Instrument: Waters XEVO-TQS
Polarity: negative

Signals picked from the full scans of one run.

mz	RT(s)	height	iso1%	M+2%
182.158	69	2.7e6	-	-
311.440	69	2.6e6	-	-
310.544	69	1.9e6	-	-
172.873	71	8.0e6	-	-
173.193	71	7.0e6	-	-
172.937	71	6.8e6	-	-
173.065	71	6.6e6	-	-
172.552	71	5.8e6	-	-
173.129	71	5.2e6	-	-
172.616	71	5.2e6	-	-
172.809	71	4.2e6	-	-
172.488	71	4.0e6	-	-
311.184	71	3.2e6	-	-
172.424	71	2.4e6	-	-
136.307	71	2.1e6	-	-
96.858	71	1.3e6	-	-
335.003	71	1.2e6	-	-
325.655	71	8.9e5	-	-
175.050	71	8.5e5	-	-
60.610	73	2.9e6	-	-
191.059	73	2.4e6	-	-
221.860	73	1.6e6	-	-
283.267	73	1.3e6	-	-
255.029	73	1.2e6	-	-
255.285	75	1.8e6	-	-
61.315	75	1.5e6	-	-
254.773	75	1.5e6	-	-
136.627	75	1.3e6	-	-
154.686	75	1.3e6	-	-
154.942	75	1.1e6	-	-
161.858	75	9.1e5	-	-
117.095	75	8.1e5	-	-
135.090	77	2.5e6	-	-
203.034	77	2.2e6	-	-
283.011	77	1.9e6	-	-
236.331	77	1.6e6	-	-
60.994	80	3.7e6	-	-
134.962	80	3.3e6	-	-
203.098	80	2.0e6	-	-
202.905	80	1.6e6	-	-
202.777	80	1.5e6	-	-
219.042	80	1.5e6	-	-
136.435	80	1.4e6	-	-
339.229	80	1.2e6	-	-
338.909	80	1.1e6	-	-
283.139	82	1.9e6	-	-
203.290	82	1.6e6	-	-
136.691	82	1.6e6	-	-
212.062	84	2.7e6	-	-
211.742	84	2.5e6	-	-
212.319	84	2.0e6	-	-
212.383	84	1.9e6	-	-
207.772	84	1.5e6	-	-
132.337	84	1.0e6	-	-
211.998	86	3.4e6	-	-
232.169	86	1.9e6	-	-
324.630	86	1.3e6	-	-
238.573	86	1.2e6	-	-
296.906	86	1.1e6	-	-
225.254	86	8.7e5	-	-
137.011	88	1.4e6	-	-
117.031	88	9.7e5	-	-
275.903	90	4.3e6	-	-
275.839	90	3.0e6	-	-
276.159	90	2.4e6	-	-
136.947	90	1.5e6	-	-
237.484	90	9.9e5	-	-
311.056	92	3.5e6	-	-
135.218	92	2.5e6	-	-
324.759	92	2.2e6	-	-
136.627	92	1.9e6	-	-
137.075	92	1.7e6	-	-
94.425	92	1.6e6	-	-
311.504	92	1.6e6	-	-
190.867	92	1.5e6	-	-
310.992	92	1.4e6	-	-
334.875	92	1.4e6	-	-
162.178	92	9.6e5	-	-
223.461	94	1.5e6	-	-
239.021	94	1.1e6	-	-
218.722	94	7.9e5	-	-
114.854	96	2.1e6	-	-
114.726	96	1.7e6	-	-
136.563	96	1.6e6	-	-
187.921	96	1.4e6	-	-
216.865	96	1.3e6	-	-
232.553	98	7.3e6	-	-
232.874	98	7.2e6	-	-
232.617	98	5.8e6	-	-
135.026	98	3.4e6	-	-
297.290	98	1.8e6	-	-
221.988	98	1.8e6	-	-
223.397	98	1.3e6	-	-
238.444	98	1.3e6	-	-
311.568	98	1.2e6	-	-
230.248	100	3.1e6	-	-
223.781	100	3.0e6	-	-
334.811	100	2.6e6	-	-
216.801	100	2.1e6	-	-
215.136	100	1.7e6	-	-
